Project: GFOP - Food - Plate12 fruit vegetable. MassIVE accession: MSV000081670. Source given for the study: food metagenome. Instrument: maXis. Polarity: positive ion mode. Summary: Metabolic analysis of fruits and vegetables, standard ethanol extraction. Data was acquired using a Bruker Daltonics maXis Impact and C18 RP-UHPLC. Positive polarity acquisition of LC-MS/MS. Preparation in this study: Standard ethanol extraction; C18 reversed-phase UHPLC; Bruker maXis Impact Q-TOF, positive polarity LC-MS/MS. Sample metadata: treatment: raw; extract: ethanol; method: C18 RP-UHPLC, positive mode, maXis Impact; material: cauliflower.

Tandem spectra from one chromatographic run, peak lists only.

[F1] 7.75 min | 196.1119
> 20 %: 138.067
5–20 %: 110.072 123.044 131.000 135.045 149.013 139.070 83.060
≤ 5 %: 98.977 107.048 112.992 91.058 109.040 116.988

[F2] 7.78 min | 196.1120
> 20 %: 138.067
5–20 %: 110.071 139.070 135.043 123.043 109.041
≤ 5 %: 131.002 91.056

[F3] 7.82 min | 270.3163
> 20 %: 270.316
5–20 %: 85.103 71.087
≤ 5 %: 83.088

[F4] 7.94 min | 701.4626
> 20 %: 699.447 701.461 575.507
5–20 %: 573.491 349.199 576.508 698.435 574.507 405.227
≤ 5 %: 313.273 373.237 121.102 184.074 351.217 335.251 183.041 262.228 263.234 350.196

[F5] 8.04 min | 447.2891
> 20 %: 155.011 183.042 98.985
5–20 %: 444.340
≤ 5 %: 445.337 116.993 156.018

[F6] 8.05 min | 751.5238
> 20 %: 751.523
5–20 %: 577.520 749.503 184.074 578.527 749.545 148.999
≤ 5 %: 748.523 313.278 123.123 748.474 291.232 627.468 609.448

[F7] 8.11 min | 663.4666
> 20 %: 663.470
5–20 %: 661.470 622.029
≤ 5 %: 189.110 313.279 503.242 347.219 273.183 121.100 337.281 291.236 227.131 525.416 661.415 275.196 289.180 365.236

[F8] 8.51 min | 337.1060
> 20 %: 109.066 335.259 279.197
5–20 %: 317.250 165.128 121.065 145.102 261.188 280.199 105.070 110.069 123.081 95.088 95.051 119.087 159.119 293.215 163.109 149.096
≤ 5 %: 318.249 81.071 219.176 135.116 133.099 107.087 93.072 151.111 121.104

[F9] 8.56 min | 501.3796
> 20 %: 501.379
≤ 5 %: 498.432

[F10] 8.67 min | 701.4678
> 20 %: 701.461 575.506 573.489 576.510 699.441 574.494
5–20 %: 313.273 183.041 698.456 239.238 337.281 349.197 405.221 95.087 121.100 261.222 397.370 109.100 335.258
≤ 5 %: 97.105 577.522 137.132 262.228 221.222 339.291 123.119 149.134 314.281

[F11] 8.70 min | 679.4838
> 20 %: 679.478 677.458
5–20 %: 367.210 423.239 335.263 333.205 337.274 339.291 385.193 273.186
≤ 5 %: 267.166 625.446 331.186 329.175 349.200 184.076 211.148 365.196 676.447 676.500 269.162

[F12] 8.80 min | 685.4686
> 20 %: 683.454 685.468
5–20 %: 313.280 682.442 314.277
≤ 5 %: 333.206 349.203 409.263 335.226 505.387 521.387 265.142 585.463 389.223 209.119 683.342 273.183 149.132 227.127 239.236 317.217 163.120 191.109 283.165 587.475 275.202

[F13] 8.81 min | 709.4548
> 20 %: 709.452 706.499
5–20 %: 707.497 523.366 397.179 635.417 611.469 705.507 453.209 580.400 289.179 423.239
≤ 5 %: 267.125 339.292 367.289

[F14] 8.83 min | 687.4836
> 20 %: 687.483 685.467 684.457
5–20 %: 313.274 333.208 389.236
≤ 5 %: 397.368 154.084 334.210 587.478 227.130 283.156 335.219 683.457 349.205 391.245 561.434 408.242 121.102 375.254 181.124 245.147 337.267

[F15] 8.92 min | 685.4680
> 20 %: 685.467 683.455
5–20 %: 682.442 333.205 313.277 335.224
≤ 5 %: 389.231 351.213 349.201 405.224 681.482 407.248 391.245 319.220 375.256 587.474 335.261 275.206 339.295

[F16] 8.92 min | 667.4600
> 20 %: 667.458
5–20 %: 665.460 664.490 313.275 539.376 373.233 317.209
≤ 5 %: 665.381 622.041 540.377 145.105 163.113 227.130 313.217 148.998

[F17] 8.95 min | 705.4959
> 20 %: 705.494 703.477 576.510
5–20 %: 367.208 577.511 423.238 313.275 575.504
≤ 5 %: 702.468 424.239 183.040 273.191 239.235 349.197 349.240 314.276 368.216 184.075 121.106 159.119 237.165

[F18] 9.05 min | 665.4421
> 20 %: 665.445 663.487
5–20 %: 315.195 662.466 662.539 622.044
≤ 5 %: 313.278 335.262 339.293 407.243 371.222 131.087 373.240 311.297 494.274 387.216 121.099 351.224 119.087 107.089 333.197

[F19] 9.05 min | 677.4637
> 20 %: 677.463 675.448
5–20 %: 365.195 421.220
≤ 5 %: 423.237 149.128 549.407 313.275 367.214 644.399 133.101 339.293

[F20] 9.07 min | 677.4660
> 20 %: 677.464
5–20 %: 675.446 421.221 365.198 423.241 367.211 313.281 644.418
≤ 5 %: 339.290 335.255 337.276 549.428 381.238 149.099 133.102 550.500

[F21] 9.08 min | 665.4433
> 20 %: 665.448 663.484
5–20 %: 662.471 351.215 662.546 315.192 313.276 339.291 407.243 314.283 627.459
≤ 5 %: 331.186 289.184 523.360 622.034 121.066 227.126

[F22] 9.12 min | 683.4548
> 20 %: 683.454 680.481
5–20 %: 349.203 681.485 405.227
≤ 5 %: 555.367 350.205 423.236 679.480 313.279 367.214 347.182 555.407 335.259 335.225 368.211 424.245 389.241 135.117 333.209 556.410 314.276 317.216 275.202 337.269 523.365 251.128 292.202

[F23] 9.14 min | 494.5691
> 20 %: 494.570
≤ 5 %: 184.950 186.947

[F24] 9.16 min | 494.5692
> 20 %: 494.570
≤ 5 %: 270.316 239.124 491.465

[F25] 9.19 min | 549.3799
> 20 %: 549.380
5–20 %: 547.368 211.098 411.383 546.494 547.494
≤ 5 %: 165.095 121.103 275.200 267.124

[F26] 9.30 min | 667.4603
> 20 %: 667.459 664.490 665.448
5–20 %: 333.204 317.212
≤ 5 %: 663.490 331.193 389.228 313.279 351.218 555.372 339.289 407.250 273.182 373.245 408.254 573.489 664.389 315.204 155.110 622.035 314.282 318.215 291.192 337.161 629.495 352.219 581.402

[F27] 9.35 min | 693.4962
> 20 %: 693.495
5–20 %: 381.227 437.252
≤ 5 %: 690.505 313.277 691.488 382.230 593.464 438.260 691.428 575.517 691.394 597.486 261.221 335.255 314.276 109.100 184.079 607.432 383.236 537.375 298.279 439.256 535.405 690.433 121.101 351.217 259.211

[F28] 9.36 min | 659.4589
> 20 %: 659.455
5–20 %: 313.276 349.200 351.217 347.187 405.230 657.443 407.243 641.438 289.180 403.212 615.469 447.300
≤ 5 %: 269.183 273.184 95.088 291.199 275.207 507.379 339.296 643.463 381.227 350.204 314.279 656.476 406.236 363.216 157.105

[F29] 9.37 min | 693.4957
> 20 %: 693.497
5–20 %: 381.228 437.254 690.510
≤ 5 %: 438.260 691.487 313.277 382.233 573.489 593.464 689.499 607.433 351.219 535.407 314.283 408.249 121.102 383.229 339.294 225.113 537.371 133.087 95.088 335.248 507.376 579.426

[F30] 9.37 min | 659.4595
> 20 %: 659.456 657.443
5–20 %: 313.277 349.203 347.185 641.444 351.215 405.223 403.214 329.173 407.240 507.368
≤ 5 %: 289.182 273.190 563.382 314.279 269.179 339.283 656.465 642.458 336.265 530.394 404.220 350.209 643.452 291.199 107.088 145.102
